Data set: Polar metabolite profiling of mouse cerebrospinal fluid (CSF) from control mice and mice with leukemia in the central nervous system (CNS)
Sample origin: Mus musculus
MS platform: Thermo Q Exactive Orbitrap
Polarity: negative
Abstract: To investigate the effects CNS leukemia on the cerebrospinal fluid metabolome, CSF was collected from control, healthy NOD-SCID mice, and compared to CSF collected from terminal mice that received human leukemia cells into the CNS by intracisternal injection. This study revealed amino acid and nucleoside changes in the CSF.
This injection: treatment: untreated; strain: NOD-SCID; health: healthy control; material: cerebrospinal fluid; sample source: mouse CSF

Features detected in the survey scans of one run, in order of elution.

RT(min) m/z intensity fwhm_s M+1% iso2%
7.93 274.038 2.2e6 13 - -
7.93 297.009 1.3e6 19 - -
7.93 105.048 1.2e6 10 - -
7.93 328.036 1.0e6 15 - -
7.93 81.046 8.8e5 8 - -
7.93 232.046 8.4e5 15 - -
7.93 551.089 7.2e5 13 57 -
7.93 350.073 7.1e5 22 - -
7.93 296.063 7.0e5 13 - -
7.93 288.918 6.9e5 4 - -
7.93 371.044 6.5e5 6 - -
7.93 294.072 6.5e5 4 - -
7.93 292.036 6.5e5 14 - -
7.93 232.064 5.9e5 16 - -
7.93 322.059 5.6e5 14 - -
7.93 234.051 5.5e5 5 - -
7.93 228.051 4.9e5 16 - -
7.93 399.090 4.6e5 17 - -
7.93 190.027 4.4e5 8 - -
7.95 292.074 9.8e5 11 - -
7.96 275.022 4.2e6 20 11 -
7.96 403.061 2.1e6 23 27 -
7.96 203.037 1.5e6 32 - -
7.96 492.082 1.4e6 16 20 -
7.96 158.046 8.9e5 14 - -
7.96 204.088 6.5e5 13 - -
7.96 132.019 6.4e5 24 - -
7.96 380.093 5.4e5 17 - -
7.96 493.101 5.0e5 24 - -
7.98 260.993 4.8e6 3 - -
7.98 293.099 4.2e6 4 - -
7.98 321.986 3.8e6 3 - -
7.98 275.980 3.3e6 3 - -
7.98 303.975 3.1e6 3 - -
7.98 586.993 2.9e6 3 - -
7.98 362.993 2.7e6 3 - -
7.98 689.028 2.4e6 4 18 -
7.98 273.977 2.4e6 3 - -
7.98 274.001 2.2e6 8 - -
7.98 135.056 1.9e6 70 - -
7.98 151.997 1.6e6 11 - -
7.98 275.014 1.6e6 5 - -
7.98 261.043 1.3e6 6 - -
7.98 193.008 1.2e6 13 - -
7.98 274.026 1.2e6 17 - -
7.98 556.983 1.1e6 5 - -
7.98 178.992 1.0e6 21 - -
7.98 625.952 9.5e5 8 - -
7.98 105.027 8.8e5 27 - -
7.98 167.035 8.6e5 14 - -
7.98 653.004 6.0e5 5 - -
7.98 304.067 5.7e5 10 - -
7.98 95.980 5.2e5 6 - -
7.98 244.046 5.1e5 6 - -
7.98 237.125 4.6e5 29 - -
8.01 293.068 4.9e6 14 - -
8.01 304.036 2.5e6 17 - -
8.01 485.079 1.5e6 24 - -
8.01 377.074 1.0e6 11 - -
8.01 389.054 8.0e5 27 - -
8.01 283.013 6.3e5 6 - -
8.01 348.075 6.1e5 14 - -
8.01 230.067 5.7e5 8 - -
8.01 524.035 4.7e5 10 - -
8.01 248.078 4.4e5 5 - -
8.03 293.034 2.5e6 17 13 -
8.03 325.998 2.2e6 13 - -
8.03 303.052 2.1e6 5 - -
8.03 306.036 9.8e5 25 - -
8.03 379.070 9.7e5 21 - -
8.03 278.069 6.3e5 9 - -
8.03 341.975 6.1e5 14 - -
8.03 415.033 5.5e5 15 - -
8.03 273.042 4.7e5 16 - -
8.03 378.086 4.6e5 21 - -
8.03 275.057 4.4e5 6 - -
8.04 279.053 5.5e6 7 7 -
8.04 233.048 3.7e6 35 12 -
8.04 437.075 3.1e6 12 13 -
8.04 263.058 3.1e6 12 15 -
8.04 381.079 2.3e6 32 21 -
8.04 334.059 2.3e6 11 - -
8.04 247.027 2.1e6 11 - -
8.04 202.036 1.8e6 27 - -
8.04 189.052 1.8e6 41 - -
8.04 218.031 1.7e6 35 - -
8.04 276.053 1.6e6 13 - -
8.04 251.997 1.4e6 10 - -
8.04 110.025 1.2e6 68 - -
8.04 118.015 1.1e6 13 - -
8.04 278.057 1.1e6 8 - -
8.04 270.008 1.1e6 17 - -
8.04 350.054 1.0e6 10 - -
8.04 405.085 9.5e5 12 - -
8.04 260.059 8.8e5 12 - -
8.04 287.022 7.2e5 5 - -
8.04 463.090 7.1e5 19 - -
8.04 436.079 7.1e5 14 - -
8.04 402.992 7.0e5 16 - -
8.04 290.033 7.0e5 21 - -
8.04 173.093 6.9e5 21 - -
8.04 148.062 6.4e5 27 - -
8.04 360.038 6.2e5 17 - -
8.04 142.015 6.2e5 10 - -
8.04 246.030 6.2e5 6 - -
8.04 224.003 6.1e5 11 - -
8.04 317.033 5.5e5 5 - -
8.04 179.020 5.3e5 6 - -
8.04 339.036 5.0e5 8 - -
8.04 130.999 4.9e5 14 - -
8.04 449.058 4.7e5 17 - -
8.04 467.086 4.6e5 10 - -
8.04 430.045 4.5e5 13 - -
8.04 146.046 4.5e5 24 - -
8.04 423.096 4.5e5 14 - -
8.06 276.988 5.1e6 3 - -
8.06 426.938 4.4e6 4 - -
8.06 260.993 2.9e6 6 - -
8.06 336.075 2.2e6 9 23 -
8.06 359.044 1.2e6 8 - -
8.06 257.078 6.9e5 10 - -
8.06 190.027 5.0e5 6 - -
8.06 327.002 4.5e5 11 - -
8.06 279.072 4.5e5 8 - -
8.06 261.146 4.4e5 6 - -
8.09 387.039 5.0e6 10 13 -
8.09 321.064 1.7e6 9 - -
8.09 349.060 1.3e6 16 - -
8.09 365.073 8.6e5 11 - -
8.09 335.077 7.9e5 14 - -
8.09 405.049 7.6e5 13 - -
8.09 321.028 6.8e5 11 - -
8.09 350.080 5.6e5 10 - -
8.09 241.036 5.5e5 30 - -
8.09 422.004 5.1e5 17 - -
8.09 230.067 4.4e5 6 - -
8.11 378.049 3.4e6 8 14 -
8.11 351.075 3.2e6 10 15 -
8.11 351.038 2.4e6 19 21 -
8.11 362.042 1.9e6 14 - -
8.11 390.049 1.2e6 16 - -
8.11 377.054 1.0e6 13 - -
8.11 332.044 3.1e6 16 25 -
8.11 361.058 2.3e6 16 - -
8.11 433.080 1.3e6 10 - -
8.11 117.037 1.3e6 57 - -
8.11 386.043 1.3e6 7 - -
8.11 363.075 1.2e6 16 - -
8.11 421.080 1.0e6 14 - -
8.11 130.051 9.2e5 63 - -
8.11 331.048 9.1e5 21 - -
8.11 292.067 9.0e5 16 - -
8.11 365.054 8.9e5 11 - -
8.11 381.049 8.5e5 10 - -
8.11 345.028 7.6e5 11 - -
8.11 76.970 7.1e5 43 - -
8.11 311.008 6.6e5 14 - -
8.11 151.997 6.5e5 8 - -
8.11 494.084 6.5e5 13 - -
8.11 122.086 6.3e5 10 - -
8.11 393.050 5.9e5 8 - -
8.11 327.048 4.8e5 11 - -
8.13 477.070 5.1e5 18 - -
8.14 364.992 4.9e6 3 - -
8.14 333.028 4.7e6 16 - -
8.14 259.985 3.0e6 2 - -
8.14 364.070 2.9e6 9 - -
8.14 495.081 2.6e6 14 - -
8.14 426.938 2.2e6 2 - -
8.14 350.976 2.0e6 3 - -
8.14 464.073 1.6e6 13 - -
8.14 276.988 1.5e6 3 - -
8.14 332.032 1.3e6 7 - -
8.14 259.977 1.1e6 3 - -
8.14 229.987 1.1e6 3 - -
8.14 362.994 1.0e6 4 - -
8.14 356.085 1.0e6 8 - -
8.14 507.081 8.5e5 16 - -
8.14 435.060 7.1e5 8 - -
8.14 586.993 6.5e5 5 - -
8.14 475.054 6.3e5 10 - -
8.14 125.036 5.4e5 19 - -
8.14 387.105 5.3e5 30 - -
8.14 95.980 4.8e5 11 - -
8.14 451.091 4.6e5 14 - -
8.16 376.051 1.3e6 16 - -
8.16 558.999 5.7e5 6 - -
8.17 163.017 2.5e6 8 - -
8.17 407.084 6.9e5 21 - -
8.17 197.009 6.9e5 16 - -
8.17 203.093 6.7e5 6 - -
8.17 198.986 5.4e5 10 - -
8.17 112.040 4.9e5 14 - -
8.17 366.998 4.5e5 21 - -
8.19 380.065 6.9e5 17 - -
8.19 234.062 4.0e6 14 10 -
8.19 172.025 1.5e6 43 - -
8.19 81.046 1.3e6 27 - -
8.19 247.063 1.2e6 13 - -
8.19 136.040 1.0e6 29 - -
